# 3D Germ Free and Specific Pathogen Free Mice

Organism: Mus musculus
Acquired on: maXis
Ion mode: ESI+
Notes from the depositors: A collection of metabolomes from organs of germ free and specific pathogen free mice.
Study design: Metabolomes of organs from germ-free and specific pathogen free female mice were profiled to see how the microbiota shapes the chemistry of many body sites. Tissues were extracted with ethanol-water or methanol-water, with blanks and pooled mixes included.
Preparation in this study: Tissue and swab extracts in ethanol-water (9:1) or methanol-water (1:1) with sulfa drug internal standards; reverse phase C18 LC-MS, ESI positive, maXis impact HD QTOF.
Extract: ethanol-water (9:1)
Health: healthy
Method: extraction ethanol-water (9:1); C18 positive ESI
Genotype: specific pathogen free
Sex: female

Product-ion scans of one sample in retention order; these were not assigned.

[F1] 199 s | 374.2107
(84.077,9) | (84.907,10) | (99.044,10) | (129.907,11) | (143.093,11) | (147.091,11) | (171.115,10) | (177.011,9) | (179.077,9) | (191.084,12) | (198.070,9) | (200.031,9) | (202.035,12) | (210.984,9) | (216.073,10) | (217.789,11) | (219.037,9) | (224.976,13) | (226.000,10) | (230.148,17) | (243.087,100) | (244.091,18) | (250.955,13) | (252.112,9) | (255.119,9) | (257.098,12) | (269.163,10) | (269.976,10) | (278.970,9) | (299.051,9) | (316.963,9) | (324.027,12) | (325.209,11) | (341.122,13) | (359.129,15) | (361.932,12)

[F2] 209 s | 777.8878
(84.055,15) | (104.105,14) | (131.063,13) | (183.779,14) | (187.066,16) | (191.069,12) | (245.080,23) | (262.110,15) | (264.109,13) | (279.156,15) | (284.170,19) | (286.137,14) | (288.120,56) | (298.106,22) | (315.126,13) | (316.116,100) | (316.153,13) | (317.110,12) | (369.164,14) | (387.149,52) | (387.213,15) | (388.152,16) | (389.151,14) | (398.191,15) | (424.224,21) | (460.179,13) | (472.205,14) | (487.212,12) | (488.776,13) | (514.945,18) | (516.598,16) | (527.023,14) | (570.395,17) | (570.922,16) | (613.839,13) | (683.468,18)

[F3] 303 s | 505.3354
(84.079,10) | (96.060,18) | (129.052,11) | (133.103,10) | (154.119,10) | (164.105,12) | (170.136,12) | (172.998,10) | (209.108,12) | (229.058,11) | (229.133,12) | (230.061,13) | (243.116,13) | (247.718,11) | (249.015,10) | (249.222,13) | (264.911,14) | (283.075,12) | (297.022,14) | (297.081,11) | (299.095,14) | (301.217,12) | (303.969,10) | (304.951,12) | (306.989,19) | (317.119,16) | (333.877,14) | (347.155,14) | (412.212,12) | (425.187,10) | (431.151,11) | (459.015,14) | (463.134,11) | (467.036,11) | (503.217,10) | (505.334,100)

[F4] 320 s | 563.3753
(131.085,12) | (140.063,12) | (165.125,14) | (184.069,9) | (195.176,10) | (204.173,11) | (211.024,9) | (218.123,14) | (221.148,14) | (254.148,10) | (270.194,12) | (275.012,13) | (283.975,11) | (289.178,13) | (293.075,14) | (302.280,9) | (312.154,10) | (327.726,11) | (329.886,12) | (331.161,10) | (337.336,11) | (343.225,10) | (360.964,12) | (372.103,9) | (381.138,9) | (395.229,10) | (399.171,13) | (405.214,10) | (407.234,10) | (421.036,11) | (433.014,9) | (441.051,15) | (441.289,9) | (444.301,16) | (530.812,11) | (563.373,100)

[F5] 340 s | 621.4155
(136.930,11) | (164.090,11) | (165.041,15) | (184.074,13) | (208.069,13) | (230.245,15) | (230.906,19) | (238.906,14) | (240.134,10) | (250.086,11) | (250.961,11) | (254.180,12) | (291.091,12) | (335.248,12) | (343.148,9) | (345.091,15) | (373.919,12) | (376.888,15) | (394.139,15) | (396.064,15) | (400.706,11) | (409.256,13) | (414.030,10) | (428.847,13) | (492.015,13) | (495.916,12) | (525.267,11) | (539.998,15) | (551.706,10) | (562.998,11) | (563.224,9) | (569.967,10) | (608.276,11) | (619.155,10) | (619.194,10) | (621.420,100)

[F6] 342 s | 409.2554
(81.071,13) | (91.051,12) | (95.047,12) | (128.982,12) | (129.070,10) | (142.995,11) | (161.061,11) | (169.044,10) | (169.103,10) | (171.107,10) | (180.856,9) | (182.982,11) | (188.094,10) | (193.014,10) | (204.009,12) | (205.060,10) | (213.074,10) | (215.124,12) | (218.858,9) | (223.051,11) | (237.152,10) | (239.183,11) | (245.125,10) | (253.100,11) | (274.179,11) | (276.247,11) | (281.195,12) | (297.173,10) | (308.097,10) | (309.211,11) | (334.953,11) | (336.049,12) | (337.209,11) | (347.181,10) | (407.226,15) | (409.258,100)

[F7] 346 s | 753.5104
(50.954,9) | (86.094,9) | (104.052,10) | (129.102,11) | (136.069,10) | (155.088,9) | (184.078,21) | (197.129,11) | (213.161,10) | (216.099,10) | (229.079,10) | (244.872,9) | (272.110,11) | (276.132,10) | (301.118,10) | (301.210,10) | (351.244,11) | (367.244,26) | (367.311,11) | (368.247,21) | (371.186,15) | (404.787,9) | (405.225,12) | (407.252,10) | (409.257,100) | (409.311,11) | (410.108,11) | (410.256,25) | (413.201,9) | (492.779,11) | (511.257,9) | (574.952,10) | (590.156,12) | (590.373,10) | (614.445,9) | (637.289,10)

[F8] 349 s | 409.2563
(91.055,7) | (95.055,6) | (105.073,6) | (124.052,7) | (133.066,5) | (134.992,5) | (136.115,4) | (143.088,4) | (145.126,5) | (146.987,4) | (147.120,4) | (150.059,5) | (159.029,5) | (165.908,4) | (181.102,4) | (187.010,5) | (195.163,6) | (197.098,6) | (203.050,5) | (207.135,4) | (217.073,5) | (221.119,4) | (244.945,7) | (252.939,6) | (271.035,4) | (285.092,5) | (295.151,6) | (309.160,4) | (321.089,4) | (323.165,6) | (335.215,4) | (339.223,6) | (365.043,7) | (406.236,5) | (407.256,6) | (409.256,100)

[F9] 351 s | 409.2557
(78.027,6) | (81.068,6) | (96.017,4) | (107.048,5) | (107.086,6) | (112.112,6) | (112.869,4) | (118.079,7) | (131.086,5) | (136.152,4) | (143.083,6) | (147.074,5) | (152.048,5) | (157.022,4) | (159.082,5) | (173.160,5) | (176.110,4) | (179.969,5) | (184.078,10) | (186.959,5) | (191.135,7) | (225.083,4) | (239.097,5) | (243.212,4) | (251.092,4) | (263.170,6) | (268.893,5) | (269.146,8) | (283.157,7) | (299.167,4) | (303.017,5) | (309.170,6) | (325.164,10) | (335.214,7) | (349.073,7) | (409.254,100)

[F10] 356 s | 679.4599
(93.067,15) | (147.016,9) | (183.116,11) | (184.071,23) | (197.078,15) | (247.124,10) | (273.064,12) | (276.971,12) | (310.103,17) | (325.176,11) | (338.205,12) | (347.114,16) | (347.292,12) | (352.285,11) | (355.126,16) | (359.213,9) | (368.167,12) | (370.180,13) | (371.241,12) | (405.158,11) | (409.247,12) | (414.272,12) | (418.381,12) | (440.191,12) | (493.100,12) | (497.032,11) | (503.064,15) | (563.927,10) | (576.940,12) | (591.358,13) | (601.753,16) | (611.034,11) | (619.079,16) | (640.299,15) | (677.379,10) | (679.457,100)

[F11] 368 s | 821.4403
(86.096,5) | (184.075,6) | (216.146,4) | (227.122,6) | (235.200,5) | (258.122,5) | (258.176,5) | (332.081,4) | (335.204,5) | (355.183,4) | (356.221,5) | (395.898,5) | (407.239,28) | (408.242,17) | (409.253,6) | (424.175,5) | (435.264,4) | (436.193,8) | (436.932,5) | (437.192,100) | (437.248,8) | (438.042,5) | (438.197,27) | (439.192,6) | (444.222,5) | (454.165,5) | (455.161,5) | (470.229,5) | (498.248,5) | (523.370,5) | (559.052,6) | (589.031,4) | (615.174,4) | (704.952,4) | (734.328,5) | (736.403,6)

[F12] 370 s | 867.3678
(135.029,6) | (164.929,6) | (184.072,7) | (186.084,5) | (255.084,5) | (318.157,5) | (318.299,6) | (346.278,6) | (362.215,6) | (365.085,6) | (368.691,6) | (407.234,8) | (415.207,5) | (433.250,5) | (437.199,10) | (437.273,5) | (438.189,6) | (439.200,5) | (449.226,5) | (453.168,100) | (453.242,9) | (454.170,41) | (455.171,15) | (456.167,9) | (458.266,6) | (463.297,5) | (467.126,6) | (493.123,5) | (497.041,6) | (503.225,6) | (596.911,7) | (610.141,6) | (611.094,6) | (619.001,7) | (749.940,5) | (765.117,5)

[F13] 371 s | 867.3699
(184.074,4) | (437.192,5) | (438.207,3) | (453.167,100) | (453.242,3) | (454.169,25) | (454.233,4) | (455.167,11)

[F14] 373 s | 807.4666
(47.049,5) | (83.049,6) | (109.859,4) | (160.988,5) | (202.125,5) | (253.135,4) | (299.150,4) | (334.015,4) | (357.194,10) | (358.232,4) | (359.229,8) | (375.867,4) | (391.249,8) | (392.249,6) | (393.262,17) | (394.262,9) | (407.098,4) | (416.002,4) | (425.121,6) | (425.162,6) | (427.210,4) | (436.920,5) | (437.192,100) | (438.195,36) | (438.322,5) | (439.193,7) | (440.209,5) | (465.130,4) | (476.535,5) | (511.120,6) | (531.386,4) | (566.239,4) | (621.239,4) | (622.484,4) | (736.366,5) | (803.962,6)

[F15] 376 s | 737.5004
(121.061,15) | (135.112,12) | (184.075,15) | (229.085,12) | (235.139,13) | (235.182,12) | (237.075,14) | (241.068,14) | (247.090,14) | (327.954,13) | (337.165,14) | (351.184,12) | (353.184,12) | (353.222,15) | (354.198,14) | (357.200,47) | (367.246,16) | (368.179,13) | (369.194,14) | (371.199,15) | (387.204,13) | (389.233,15) | (393.245,16) | (393.274,13) | (399.175,15) | (407.234,39) | (408.244,17) | (414.175,16) | (422.232,16) | (423.700,14) | (437.199,33) | (473.190,14) | (542.310,12) | (589.518,16) | (735.452,13) | (737.502,100)

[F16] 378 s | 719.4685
(86.111,7) | (149.061,5) | (168.066,5) | (174.027,5) | (184.071,10) | (194.148,6) | (218.065,5) | (279.123,5) | (290.014,5) | (331.141,4) | (331.192,5) | (335.224,9) | (349.203,5) | (351.193,5) | (353.223,5) | (355.127,5) | (373.198,5) | (393.276,5) | (401.240,5) | (403.205,6) | (407.240,100) | (407.747,5) | (408.244,20) | (408.303,5) | (409.246,10) | (422.229,5) | (451.053,5) | (456.121,4) | (457.229,5) | (474.121,5) | (482.761,5) | (499.314,5) | (501.164,5) | (501.373,5) | (549.208,6) | (588.159,4)

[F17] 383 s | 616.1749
(84.048,11) | (124.999,11) | (141.163,9) | (171.977,13) | (184.072,11) | (198.975,12) | (204.091,14) | (208.158,10) | (215.091,15) | (215.159,12) | (226.056,10) | (228.093,10) | (232.943,10) | (250.907,11) | (252.187,11) | (261.184,14) | (304.063,10) | (304.177,11) | (344.143,11) | (367.169,13) | (373.893,16) | (389.214,10) | (407.042,13) | (453.208,11) | (462.861,10) | (478.902,12) | (541.667,11) | (549.314,11) | (555.167,11) | (557.166,29) | (557.230,11) | (558.164,16) | (559.170,10) | (614.173,10) | (614.351,11) | (616.172,100)

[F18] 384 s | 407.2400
(80.946,6) | (90.945,8) | (91.053,7) | (117.068,11) | (119.047,8) | (119.081,8) | (121.098,10) | (129.136,8) | (153.087,7) | (159.006,7) | (171.014,12) | (183.967,8) | (184.075,9) | (185.134,9) | (200.996,11) | (210.903,10) | (214.181,8) | (214.900,7) | (217.035,10) | (227.080,8) | (229.070,7) | (232.034,7) | (235.063,10) | (239.100,11) | (260.141,7) | (268.919,11) | (269.137,7) | (299.126,12) | (315.083,8) | (317.222,7) | (321.150,8) | (341.229,8) | (343.232,11) | (369.153,7) | (380.913,9) | (407.238,100)

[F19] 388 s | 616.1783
(104.111,7) | (239.088,5) | (264.908,5) | (333.210,5) | (335.222,5) | (336.210,5) | (337.227,5) | (339.278,5) | (342.115,4) | (349.259,6) | (361.664,4) | (362.197,4) | (386.189,4) | (393.256,5) | (395.127,5) | (397.157,4) | (401.224,4) | (462.874,4) | (470.234,4) | (476.553,5) | (484.194,5) | (503.191,4) | (504.391,4) | (515.009,5) | (531.336,4) | (543.140,4) | (552.058,4) | (554.260,5) | (557.161,21) | (557.278,4) | (558.165,10) | (558.230,4) | (559.172,6) | (581.333,4) | (614.179,15) | (616.177,100)

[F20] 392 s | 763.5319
(184.072,6) | (184.097,4) | (185.075,3) | (290.129,4) | (295.021,3) | (317.193,4) | (321.204,3) | (331.188,3) | (331.886,3) | (349.188,3) | (355.186,4) | (365.822,5) | (371.176,4) | (376.210,3) | (378.055,4) | (389.225,5) | (390.243,5) | (391.241,20) | (392.419,5) | (393.259,100) | (394.260,19) | (394.700,4) | (395.270,8) | (395.901,4) | (400.240,3) | (407.245,7) | (408.247,5) | (421.253,3) | (423.269,4) | (425.195,3) | (427.017,3) | (455.262,4) | (524.307,3) | (542.323,4) | (585.293,3) | (620.377,4)

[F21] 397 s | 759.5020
(184.073,11) | (185.075,5) | (390.240,3) | (391.245,100) | (392.250,34) | (393.255,7)

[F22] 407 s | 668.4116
(86.096,7) | (151.111,8) | (163.010,6) | (173.074,7) | (184.074,100) | (185.077,11) | (208.127,8) | (242.100,8) | (243.203,7) | (255.132,9) | (261.024,6) | (262.094,7) | (274.019,8) | (293.151,7) | (313.277,7) | (333.271,7) | (334.223,9) | (357.142,7) | (359.215,6) | (361.240,6) | (361.721,7) | (364.281,7) | (375.151,6) | (385.166,7) | (391.242,6) | (396.709,6) | (463.062,7) | (492.353,9) | (497.335,8) | (516.300,6) | (592.250,7) | (632.243,8) | (632.391,7) | (634.414,7) | (665.463,6) | (666.440,14)

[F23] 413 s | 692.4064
(125.001,9) | (171.110,8) | (175.069,8) | (184.072,100) | (235.111,8) | (267.099,10) | (315.111,8) | (318.171,10) | (328.659,10) | (336.282,8) | (347.237,13) | (349.228,13) | (350.240,9) | (356.206,8) | (357.141,8) | (363.078,10) | (371.159,10) | (371.202,9) | (378.136,8) | (383.333,11) | (389.225,9) | (390.285,8) | (391.232,9) | (392.247,8) | (395.280,8) | (397.226,8) | (412.207,9) | (417.223,9) | (454.732,9) | (460.805,9) | (483.179,10) | (493.250,8) | (507.313,9) | (533.270,8) | (551.342,14) | (690.292,9)

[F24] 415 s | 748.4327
(135.083,10) | (136.073,6) | (157.060,7) | (169.015,8) | (175.046,7) | (183.087,7) | (184.073,100) | (185.072,14) | (215.104,7) | (217.117,8) | (219.096,6) | (249.103,7) | (250.115,7) | (323.280,8) | (341.299,6) | (350.244,7) | (377.217,6) | (388.144,6) | (417.256,7) | (423.189,6) | (433.102,6) | (448.653,7) | (462.310,6) | (494.020,7) | (505.302,8) | (550.275,7) | (572.400,7) | (616.181,7) | (656.269,6) | (664.314,7) | (689.343,7) | (712.411,10) | (713.409,6) | (745.456,6) | (746.426,6) | (748.439,12)

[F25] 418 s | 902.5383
(104.106,25) | (124.999,9) | (132.077,9) | (153.082,9) | (184.074,100) | (185.074,14) | (205.080,8) | (209.042,8) | (257.171,9) | (279.169,9) | (297.129,10) | (326.271,8) | (339.285,8) | (387.216,9) | (406.268,8) | (447.227,8) | (453.271,10) | (457.096,9) | (485.260,15) | (496.339,15) | (497.336,9) | (505.352,9) | (509.793,12) | (544.362,11) | (572.257,9) | (577.370,9) | (624.329,8) | (654.273,9) | (658.419,10) | (676.485,8) | (692.096,8) | (724.449,8) | (839.333,9) | (885.537,12) | (900.537,22) | (902.540,15)

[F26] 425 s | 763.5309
(85.063,3) | (125.006,3) | (155.110,4) | (167.083,3) | (184.074,36) | (186.082,4) | (216.772,3) | (217.091,4) | (237.079,3) | (282.273,3) | (283.849,3) | (313.283,4) | (333.235,3) | (368.163,3) | (385.213,4) | (386.157,4) | (387.213,4) | (391.249,3) | (393.262,100) | (393.314,7) | (394.264,26) | (394.338,4) | (395.267,11) | (399.132,4) | (435.306,4) | (456.787,3) | (478.328,5) | (480.326,3) | (482.381,4) | (483.381,4) | (580.370,4) | (644.396,3) | (705.422,4) | (726.471,3) | (760.453,5) | (760.571,3)

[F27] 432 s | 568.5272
(86.095,10) | (87.097,9) | (124.998,13) | (133.068,9) | (133.098,8) | (136.073,9) | (166.893,10) | (177.082,8) | (181.169,10) | (184.072,100) | (186.057,10) | (213.106,10) | (240.251,12) | (241.108,8) | (242.284,65) | (242.899,7) | (243.290,16) | (254.916,10) | (273.982,8) | (283.289,9) | (287.110,8) | (313.273,18) | (313.321,7) | (314.270,7) | (331.835,8) | (349.244,8) | (365.165,9) | (370.973,8) | (393.268,9) | (423.213,9) | (468.188,8) | (483.249,9) | (494.170,9) | (511.284,8) | (523.242,7) | (566.366,7)

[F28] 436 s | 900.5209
(86.096,11) | (184.071,100) | (185.076,15) | (186.075,8) | (198.056,7) | (232.076,8) | (249.115,7) | (279.119,7) | (315.118,8) | (328.083,9) | (339.301,8) | (340.792,7) | (429.258,9) | (437.320,7) | (478.325,7) | (484.364,9) | (496.319,7) | (506.137,7) | (540.340,9) | (557.295,7) | (580.297,8) | (585.110,7) | (586.298,7) | (606.781,9) | (616.146,7) | (619.307,7) | (628.259,7) | (702.373,8) | (836.461,7) | (843.438,8) | (854.541,8) | (867.503,7) | (884.536,7) | (886.493,7) | (898.515,7) | (900.526,25)

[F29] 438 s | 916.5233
(62.059,8) | (83.930,11) | (104.104,10) | (109.060,11) | (119.107,11) | (138.098,10) | (166.059,8) | (184.073,100) | (185.074,13) | (203.056,9) | (271.133,9) | (328.213,9) | (349.240,8) | (406.128,10) | (434.128,9) | (444.280,8) | (461.382,10) | (462.284,7) | (478.337,8) | (490.170,9) | (512.211,8) | (529.273,8) | (618.393,8) | (620.437,8) | (623.312,8) | (644.381,10) | (671.356,8) | (699.442,8) | (848.920,8) | (870.550,12) | (896.473,8) | (898.518,12) | (914.097,8) | (914.588,8) | (914.674,9) | (916.517,30)

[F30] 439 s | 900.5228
(98.044,9) | (104.129,8) | (107.095,8) | (184.072,100) | (314.274,7) | (328.141,7) | (336.964,6) | (354.131,7) | (369.160,7) | (380.200,7) | (382.154,7) | (397.097,7) | (417.130,6) | (482.345,6) | (491.575,10) | (497.356,7) | (510.201,7) | (525.354,7) | (576.325,10) | (587.296,7) | (608.399,7) | (703.385,7) | (709.414,9) | (756.525,7) | (844.461,7) | (850.515,7) | (859.022,6) | (871.559,7) | (879.453,6) | (882.508,7) | (884.523,7) | (886.526,7) | (896.280,9) | (898.501,13) | (898.597,10) | (900.526,14)

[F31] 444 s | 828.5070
(76.099,8) | (99.040,9) | (135.011,8) | (163.995,9) | (184.073,100) | (185.071,12) | (186.093,13) | (187.073,9) | (215.060,8) | (233.077,8) | (308.327,8) | (313.273,8) | (316.181,8) | (341.301,20) | (353.274,8) | (425.330,10) | (447.230,9) | (464.307,11) | (503.439,8) | (504.306,18) | (516.141,8) | (526.284,8) | (550.106,9) | (558.403,8) | (566.030,8) | (597.956,8) | (642.364,8) | (669.468,9) | (687.350,9) | (700.251,10) | (706.736,9) | (711.951,8) | (770.388,8) | (796.540,8) | (814.513,8) | (828.502,18)

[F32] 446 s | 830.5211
(86.094,11) | (95.092,12) | (104.104,20) | (117.152,9) | (137.105,9) | (148.154,8) | (158.091,9) | (184.073,100) | (185.078,9) | (186.074,9) | (208.996,9) | (229.191,8) | (243.156,10) | (329.140,12) | (339.293,9) | (358.236,10) | (388.215,9) | (444.172,8) | (473.243,8) | (482.328,14) | (489.036,10) | (494.714,10) | (506.308,10) | (599.411,10) | (608.385,9) | (618.424,8) | (668.507,11) | (671.471,9) | (689.485,9) | (758.326,9) | (796.497,9) | (810.467,9) | (810.538,10) | (811.502,11) | (828.509,12) | (830.516,13)

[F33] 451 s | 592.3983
(53.078,11) | (85.098,14) | (104.115,10) | (113.057,11) | (124.997,25) | (140.067,12) | (141.062,11) | (149.131,12) | (155.014,11) | (158.023,9) | (181.035,9) | (184.073,100) | (185.076,20) | (186.079,11) | (189.074,10) | (191.022,10) | (205.086,10) | (215.092,9) | (231.187,9) | (240.239,12) | (249.194,13) | (265.106,10) | (298.123,9) | (314.206,10) | (320.228,19) | (321.239,12) | (339.286,9) | (347.119,9) | (347.209,10) | (353.193,12) | (383.148,12) | (391.268,9) | (453.319,53) | (454.322,13) | (492.836,10) | (533.276,13)

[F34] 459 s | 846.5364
(51.001,10) | (67.978,9) | (76.930,8) | (104.104,17) | (119.083,7) | (137.061,10) | (140.070,8) | (142.022,8) | (148.079,8) | (163.085,8) | (169.083,8) | (178.131,8) | (184.024,9) | (184.074,100) | (186.079,9) | (195.060,9) | (241.127,9) | (260.314,9) | (266.100,8) | (277.163,8) | (315.203,9) | (348.234,8) | (365.104,9) | (426.836,8) | (453.309,8) | (491.182,8) | (509.151,8) | (519.185,8) | (519.298,8) | (566.371,8) | (579.249,8) | (669.460,8) | (798.492,10) | (830.507,9) | (842.509,8) | (846.548,25)

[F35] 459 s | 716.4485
(65.974,9) | (86.092,11) | (87.097,8) | (102.080,9) | (109.100,10) | (115.042,10) | (137.893,8) | (161.079,9) | (184.072,100) | (185.077,9) | (201.030,10) | (208.037,10) | (209.088,8) | (219.099,9) | (261.034,11) | (282.053,9) | (290.942,9) | (303.228,9) | (339.311,9) | (348.215,9) | (349.288,8) | (364.250,9) | (369.309,9) | (388.250,8) | (393.254,10) | (394.151,8) | (395.241,10) | (395.309,9) | (396.198,10) | (396.246,12) | (477.355,8) | (483.363,8) | (489.338,9) | (583.323,9) | (623.297,8) | (716.442,18)

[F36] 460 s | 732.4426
(119.084,7) | (125.001,6) | (141.161,6) | (147.110,6) | (162.100,6) | (162.137,6) | (173.115,8) | (176.102,6) | (184.072,100) | (184.167,6) | (185.073,9) | (186.078,6) | (203.124,6) | (205.041,6) | (339.172,7) | (341.313,6) | (347.221,12) | (348.249,6) | (365.260,7) | (379.162,5) | (389.308,6) | (392.220,7) | (405.175,6) | (407.278,8) | (409.017,6) | (409.291,6) | (410.253,6) | (422.318,6) | (427.210,5) | (465.357,6) | (487.260,6) | (520.976,5) | (547.419,6) | (591.393,9) | (730.418,5) | (732.436,10)

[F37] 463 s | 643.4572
(52.039,9) | (85.026,8) | (106.090,7) | (133.064,9) | (146.976,7) | (159.067,7) | (184.072,26) | (186.077,9) | (208.187,11) | (259.161,7) | (267.116,8) | (276.932,7) | (304.098,6) | (315.184,8) | (319.226,30) | (319.281,7) | (320.226,13) | (321.239,15) | (333.246,11) | (343.134,7) | (343.225,11) | (347.218,100) | (348.222,28) | (351.244,7) | (352.260,6) | (392.122,8) | (395.238,7) | (399.267,6) | (405.276,7) | (407.023,6) | (425.212,7) | (455.334,7) | (461.313,12) | (556.227,6) | (585.314,7) | (599.120,6)

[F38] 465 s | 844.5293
(79.053,10) | (87.097,8) | (117.096,8) | (120.081,8) | (124.995,10) | (131.083,8) | (136.071,9) | (137.068,9) | (157.105,8) | (159.081,9) | (183.919,9) | (184.073,100) | (185.076,10) | (252.993,9) | (287.163,9) | (313.176,8) | (327.288,8) | (340.286,11) | (347.222,8) | (380.367,8) | (391.241,10) | (403.325,8) | (425.220,9) | (430.223,8) | (437.307,9) | (515.058,8) | (518.271,8) | (557.268,11) | (583.329,8) | (585.376,8) | (645.426,11) | (658.114,9) | (701.447,8) | (750.240,9) | (798.415,8) | (827.516,16)

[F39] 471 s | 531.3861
(138.908,8) | (140.063,10) | (148.120,10) | (156.047,12) | (182.087,14) | (184.070,12) | (294.080,10) | (305.208,9) | (319.229,10) | (321.242,7) | (342.214,8) | (347.226,8) | (350.162,7) | (394.321,6) | (404.355,10) | (424.281,7) | (425.179,9) | (465.941,5) | (489.246,6) | (493.582,6) | (498.230,10) | (529.737,7) | (531.386,100)

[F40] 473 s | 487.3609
(128.013,6) | (132.103,10) | (147.115,14) | (169.026,9) | (182.939,11) | (184.070,14) | (190.081,11) | (190.128,10) | (213.957,8) | (218.937,12) | (221.159,5) | (228.977,8) | (229.194,12) | (231.021,11) | (247.093,10) | (257.152,7) | (258.876,11) | (266.071,12) | (267.116,9) | (283.085,10) | (292.008,9) | (317.013,8) | (329.190,9) | (330.298,10) | (341.222,8) | (353.271,10) | (354.213,8) | (361.210,8) | (397.311,7) | (404.975,11) | (420.262,8) | (427.260,7) | (480.109,10) | (485.328,5) | (485.713,9) | (487.361,100)
